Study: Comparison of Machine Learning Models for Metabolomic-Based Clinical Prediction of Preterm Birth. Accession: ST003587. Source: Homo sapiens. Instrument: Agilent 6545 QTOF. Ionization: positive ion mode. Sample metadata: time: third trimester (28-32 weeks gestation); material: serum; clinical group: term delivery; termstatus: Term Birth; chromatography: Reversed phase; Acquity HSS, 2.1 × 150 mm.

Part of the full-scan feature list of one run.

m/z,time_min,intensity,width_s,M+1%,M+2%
489.338,10.43,6.0e3,4,24,-
280.654,10.43,1.4e4,5,30,-
269.208,10.45,3.0e4,4,10,1
445.312,10.45,1.1e4,4,16,3
313.234,10.45,3.6e4,4,11,1
401.286,10.46,2.0e4,4,16,3
357.260,10.47,2.7e4,4,12,2
481.277,10.50,1.5e5,3,20,2
476.320,10.50,7.1e3,3,22,4
459.294,10.50,5.2e3,3,26,6
299.162,10.51,3.4e5,4,14,1
294.206,10.51,6.4e4,4,11,1
221.117,10.51,5.9e4,4,9,1
575.333,10.51,1.3e4,4,26,4
161.096,10.51,1.1e4,4,11,-
322.237,10.51,5.6e4,5,14,1
315.135,10.51,8.7e3,5,17,5
497.318,10.53,8.4e3,12,49,-
737.500,10.56,5.3e3,10,30,-
475.305,10.62,9.1e3,11,44,-
236.164,10.66,5.9e3,4,15,-
421.231,10.66,2.0e4,3,12,3
399.249,10.66,5.0e3,3,17,-
277.179,10.67,7.8e3,4,16,-
90.507,10.69,9.9e3,141,-,-
570.365,10.73,5.4e3,13,20,-
453.292,10.74,6.9e3,12,44,-
331.187,10.77,5.3e3,3,16,-
548.352,10.82,6.3e3,11,-,-
431.279,10.89,5.4e3,11,37,-
379.187,10.89,4.8e3,3,24,-
291.228,10.91,1.0e4,4,17,-
331.187,10.92,6.2e3,3,19,-
495.292,10.93,7.8e3,3,22,-
301.141,10.95,1.2e5,5,11,1
526.339,10.95,5.8e3,13,53,-
279.158,10.95,5.1e3,4,24,-
149.023,10.95,5.7e3,5,8,-
331.187,11.04,7.9e3,4,17,-
379.187,11.04,5.9e3,5,21,-
504.326,11.06,5.5e3,12,51,-
349.176,11.07,7.5e3,4,19,6
327.229,11.09,7.3e3,4,18,-
415.301,11.12,5.3e3,4,19,-
327.249,11.13,1.1e4,4,14,-
283.223,11.14,7.5e3,4,12,-
371.275,11.14,7.0e3,4,19,-
482.314,11.21,5.2e3,10,-,-
313.213,11.45,4.9e3,4,16,-
425.213,11.67,2.0e4,3,14,-
309.203,11.79,1.4e4,4,12,-
146.980,11.95,6.3e3,99,-,-
144.982,11.97,1.5e4,94,-,-
437.287,12.05,5.1e4,3,15,2
459.268,12.05,8.3e3,2,23,-
460.362,12.05,5.0e3,4,22,-
367.188,12.05,9.2e3,4,15,33
385.166,12.21,1.1e4,3,21,34
494.565,12.22,7.3e3,8,28,5
352.177,12.26,4.9e3,4,18,33
490.351,12.31,5.0e3,4,28,-
361.166,12.37,2.7e4,4,16,31
143.959,12.44,4.8e3,13,-,-
184.985,12.45,9.1e3,13,6,33
525.317,12.48,9.2e3,3,23,6
337.166,12.48,2.2e4,7,14,30
463.338,12.49,5.1e3,4,24,-
535.396,12.51,1.1e4,3,22,6
509.380,12.52,7.1e3,3,23,-
522.596,12.53,1.5e4,10,30,-
184.985,12.64,7.4e3,19,6,-
363.182,12.75,4.8e3,3,17,41
550.627,12.85,1.6e4,12,-,-
551.630,12.87,5.2e3,12,-,-
491.369,12.97,1.3e4,3,-,-
513.351,12.97,6.2e3,3,31,-
561.412,12.97,3.2e4,3,24,-
583.393,12.97,8.8e3,3,27,-
591.385,12.98,7.5e3,6,24,5
563.428,13.00,1.1e5,3,26,3
585.409,13.00,3.2e4,3,23,4
226.951,13.00,5.6e3,7,-,-
617.473,13.14,5.2e3,4,30,11
513.351,13.14,4.8e3,3,27,-
491.370,13.14,1.5e4,4,22,4
615.458,13.14,5.2e3,4,30,-
563.427,13.15,4.1e4,3,24,3
585.409,13.15,1.5e4,3,24,5
146.980,13.66,6.6e3,94,-,-
121.051,13.88,5.5e4,19,-,-
617.474,14.12,1.1e4,4,29,9
423.250,14.12,1.4e4,5,19,30
144.982,14.42,1.6e4,94,-,-
585.269,14.62,2.3e4,5,24,4
584.261,14.64,6.3e3,5,-,-
184.985,14.75,5.1e4,13,-,-
90.507,14.75,3.5e4,9,-,-
98.961,14.75,3.0e4,12,-,-
143.959,14.75,2.5e4,14,-,-
69.994,14.75,1.9e4,9,-,-
201.975,14.75,1.9e4,11,4,30
186.981,14.75,1.5e4,14,7,11
91.504,14.75,1.2e4,10,-,-
99.968,14.75,1.2e4,14,-,-
145.954,14.75,9.0e3,15,6,11
100.956,14.75,8.5e3,13,-,-
140.995,14.75,7.6e3,13,-,-
70.991,14.75,7.4e3,9,-,-
139.988,14.75,6.8e3,14,-,-
243.884,14.75,6.5e3,12,13,-
114.956,14.75,5.4e3,12,-,-
281.247,14.87,5.5e3,9,16,-
619.489,14.87,4.9e3,12,29,-
121.051,15.35,9.4e4,21,-,-
121.051,16.02,9.2e4,20,-,-
121.051,16.43,9.6e4,19,-,-
922.010,16.97,2.3e5,20,-,-
121.051,17.16,9.9e4,39,4,-
121.051,17.91,9.3e4,39,-,-
121.051,18.88,9.8e4,59,-,-
